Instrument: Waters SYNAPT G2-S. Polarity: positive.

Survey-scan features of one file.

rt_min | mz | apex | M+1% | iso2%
3.75 | 111.963 | 3.7e2 | - | -
3.75 | 428.016 | 1.5e2 | - | -
3.75 | 187.916 | 1.3e2 | - | -
3.75 | 173.861 | 1.2e2 | - | -
3.75 | 158.966 | 1.1e2 | - | -
3.75 | 177.120 | 9.9e1 | - | -
3.75 | 220.852 | 7.7e1 | - | -
3.75 | 95.970 | 4.1e2 | - | -
3.75 | 102.008 | 2.8e2 | - | -
3.75 | 279.850 | 1.7e2 | - | -
3.75 | 275.877 | 1.3e2 | - | -
3.75 | 179.981 | 1.2e2 | - | -
3.75 | 142.958 | 1.1e2 | - | -
3.75 | 165.904 | 9.8e1 | - | -
3.75 | 274.867 | 5.9e1 | - | -
3.79 | 214.903 | 1.3e2 | - | -
3.79 | 280.082 | 3.9e2 | - | -
3.79 | 183.104 | 2.2e2 | - | -
3.79 | 98.968 | 2.1e2 | - | -
3.79 | 193.896 | 1.4e2 | - | -
3.79 | 168.917 | 5.4e1 | - | -
3.80 | 166.078 | 2.8e2 | - | -
3.80 | 217.849 | 1.7e2 | - | -
3.81 | 100.953 | 5.1e2 | - | -
3.81 | 258.875 | 3.1e2 | - | -
3.81 | 236.928 | 2.4e2 | - | -
3.81 | 103.050 | 2.3e2 | - | -
3.81 | 171.142 | 1.9e2 | - | -
3.81 | 155.968 | 1.0e2 | - | -
3.81 | 213.875 | 8.5e1 | - | -
3.81 | 138.965 | 2.8e2 | - | -
3.81 | 268.901 | 2.7e2 | - | -
3.81 | 140.062 | 1.9e2 | - | -
3.81 | 110.003 | 1.5e2 | - | -
3.82 | 121.967 | 1.7e2 | - | -
3.82 | 218.920 | 3.6e2 | - | -
3.82 | 429.218 | 1.9e2 | - | -
3.82 | 140.952 | 9.1e1 | - | -
3.83 | 141.978 | 2.7e2 | - | -
3.83 | 201.878 | 1.5e2 | - | -
3.83 | 187.119 | 1.4e2 | - | -
3.83 | 217.097 | 1.1e2 | - | -
3.83 | 183.927 | 8.0e1 | - | -
3.85 | 161.090 | 2.0e2 | - | -
3.85 | 305.943 | 1.3e2 | - | -
3.85 | 181.978 | 2.5e2 | - | -
3.85 | 262.851 | 1.2e2 | - | -
3.85 | 125.103 | 7.9e1 | - | -
3.86 | 194.108 | 5.4e2 | - | -
3.86 | 143.952 | 1.8e2 | - | -
3.87 | 218.858 | 1.3e2 | - | -
3.88 | 114.964 | 2.3e2 | - | -
3.88 | 165.904 | 1.2e2 | - | -
3.88 | 194.923 | 6.4e1 | - | -
3.89 | 116.971 | 3.4e2 | - | -
3.89 | 247.884 | 1.5e2 | - | -
3.89 | 98.980 | 1.4e2 | - | -
3.89 | 218.855 | 9.3e1 | - | -
3.89 | 154.984 | 7.4e1 | - | -
3.90 | 208.933 | 2.4e2 | - | -
3.90 | 236.929 | 2.4e2 | - | -
3.90 | 136.916 | 1.8e2 | - | -
3.90 | 141.930 | 1.2e2 | - | -
3.90 | 140.961 | 6.6e1 | - | -
3.90 | 230.878 | 4.2e2 | - | -
3.90 | 104.004 | 3.8e2 | - | -
3.90 | 139.956 | 1.7e2 | - | -
3.90 | 392.798 | 1.6e2 | - | -
3.90 | 191.925 | 1.5e2 | - | -
3.90 | 175.911 | 1.5e2 | - | -
3.90 | 219.924 | 1.1e2 | - | -
3.90 | 103.950 | 9.7e1 | - | -
3.91 | 171.143 | 3.3e2 | - | -
3.91 | 429.220 | 1.9e2 | - | -
3.91 | 428.014 | 1.7e2 | - | -
3.91 | 241.870 | 1.7e2 | - | -
3.91 | 181.978 | 1.5e2 | - | -
3.91 | 124.950 | 1.4e2 | - | -
3.91 | 207.976 | 1.2e2 | - | -
3.93 | 99.965 | 2.4e2 | - | -
3.93 | 232.935 | 1.1e2 | - | -
3.93 | 117.955 | 1.0e2 | - | -
3.93 | 121.078 | 2.1e2 | - | -
3.93 | 125.980 | 1.8e2 | - | -
3.93 | 158.966 | 1.4e2 | - | -
3.93 | 317.034 | 9.5e1 | - | -
3.94 | 167.909 | 3.3e2 | - | -
3.94 | 161.007 | 1.5e2 | - | -
3.94 | 218.859 | 1.3e2 | - | -
3.94 | 279.854 | 1.3e2 | - | -
3.94 | 200.137 | 1.3e2 | - | -
3.95 | 98.967 | 2.0e2 | - | -
3.95 | 109.964 | 1.9e2 | - | -
3.95 | 199.172 | 1.7e2 | - | -
3.95 | 136.070 | 1.3e2 | - | -
3.95 | 111.087 | 8.9e1 | - | -
3.96 | 166.078 | 3.7e2 | - | -
3.96 | 179.982 | 2.0e2 | - | -
3.96 | 413.247 | 2.0e2 | - | -
3.96 | 183.104 | 1.9e2 | - | -
3.96 | 187.915 | 1.5e2 | - | -
3.96 | 209.972 | 1.0e2 | - | -
3.96 | 105.029 | 1.0e2 | - | -
3.96 | 93.971 | 9.8e1 | - | -
3.96 | 178.902 | 2.1e2 | - | -
3.96 | 115.001 | 9.0e1 | - | -
3.96 | 149.053 | 8.1e1 | - | -
3.99 | 155.967 | 1.6e2 | - | -
3.99 | 307.846 | 1.1e2 | - | -
4.00 | 137.959 | 4.3e2 | - | -
4.00 | 138.959 | 2.4e2 | - | -
4.00 | 157.077 | 1.2e2 | - | -
4.00 | 114.942 | 9.9e1 | - | -
4.01 | 140.954 | 1.6e2 | - | -
4.01 | 184.915 | 8.8e1 | - | -
4.02 | 117.930 | 4.1e2 | - | -
4.02 | 246.851 | 4.3e2 | - | -
4.02 | 101.961 | 2.2e2 | - | -
4.02 | 166.951 | 2.2e2 | - | -
4.02 | 151.915 | 2.1e2 | - | -
4.02 | 141.929 | 1.7e2 | - | -
4.02 | 170.088 | 1.2e2 | - | -
4.02 | 177.939 | 9.1e1 | - | -
4.02 | 214.907 | 3.2e2 | - | -
4.02 | 108.957 | 2.5e2 | - | -
4.02 | 103.049 | 1.6e2 | - | -
4.02 | 179.056 | 1.1e2 | - | -
4.02 | 302.806 | 1.0e2 | - | -
4.04 | 114.963 | 2.4e2 | - | -
4.04 | 236.926 | 2.4e2 | - | -
4.04 | 183.106 | 2.3e2 | - | -
4.04 | 217.851 | 1.7e2 | - | -
4.04 | 195.112 | 1.5e2 | - | -
4.04 | 202.886 | 1.4e2 | - | -
4.04 | 157.955 | 7.6e1 | - | -
4.04 | 191.908 | 7.4e1 | - | -
4.05 | 98.953 | 2.5e2 | - | -
4.05 | 71.926 | 1.9e2 | - | -
4.05 | 260.925 | 1.6e2 | - | -
4.05 | 120.006 | 1.5e2 | - | -
4.05 | 201.876 | 1.4e2 | - | -
4.05 | 200.136 | 1.3e2 | - | -
4.05 | 165.976 | 6.2e1 | - | -
4.05 | 139.974 | 1.0e2 | - | -
4.05 | 157.996 | 8.8e1 | - | -
4.05 | 105.028 | 6.8e1 | - | -
4.06 | 102.009 | 3.9e2 | - | -
4.06 | 258.873 | 2.2e2 | - | -
4.06 | 194.106 | 1.8e2 | - | -
4.06 | 128.966 | 1.0e2 | - | -
4.06 | 279.852 | 1.0e2 | - | -
4.06 | 130.002 | 1.8e2 | - | -
4.07 | 301.061 | 2.1e2 | - | -
4.08 | 184.877 | 3.1e2 | - | -
4.08 | 307.847 | 2.3e2 | - | -
4.08 | 319.939 | 1.8e2 | - | -
4.08 | 192.936 | 1.3e2 | - | -
4.08 | 112.962 | 1.0e2 | - | -
4.08 | 157.075 | 1.2e2 | - | -
4.08 | 140.061 | 9.5e1 | - | -
4.09 | 152.050 | 2.1e2 | - | -
4.09 | 181.977 | 1.6e2 | - | -
4.09 | 142.954 | 1.6e2 | - | -
4.09 | 273.879 | 1.3e2 | - | -
4.09 | 150.908 | 2.4e2 | - | -
4.09 | 115.960 | 2.0e2 | - | -
4.10 | 114.979 | 1.6e2 | - | -
4.10 | 136.916 | 1.4e2 | - | -
4.10 | 155.111 | 1.2e2 | - | -
4.10 | 177.120 | 9.8e1 | - | -
4.10 | 169.898 | 7.3e1 | - | -
4.11 | 217.849 | 1.6e2 | - | -
4.11 | 138.945 | 1.6e2 | - | -
4.11 | 145.029 | 1.5e2 | - | -
4.11 | 280.857 | 1.1e2 | - | -
4.11 | 179.907 | 8.8e1 | - | -
4.11 | 133.922 | 8.1e1 | - | -
4.11 | 246.852 | 3.9e2 | - | -
4.11 | 268.898 | 3.8e2 | - | -
4.11 | 114.959 | 2.4e2 | - | -
4.11 | 197.119 | 1.8e2 | - | -
4.11 | 214.910 | 1.8e2 | - | -
4.11 | 189.920 | 6.7e1 | - | -
4.12 | 118.081 | 2.4e2 | - | -
4.12 | 98.981 | 1.3e2 | - | -
4.12 | 168.947 | 1.3e2 | - | -
4.13 | 236.928 | 2.6e2 | - | -
4.13 | 161.005 | 2.3e2 | - | -
4.13 | 121.967 | 1.7e2 | - | -
4.13 | 186.947 | 9.9e1 | - | -
4.13 | 158.967 | 8.0e1 | - | -
4.14 | 241.873 | 3.4e2 | - | -
4.14 | 149.017 | 2.2e2 | - | -
4.14 | 169.899 | 1.4e2 | - | -
4.14 | 196.904 | 1.3e2 | - | -
4.14 | 165.903 | 1.2e2 | - | -
4.14 | 209.973 | 1.1e2 | - | -
4.14 | 194.946 | 9.8e1 | - | -
4.14 | 179.979 | 7.0e1 | - | -
4.14 | 219.888 | 1.1e2 | - | -
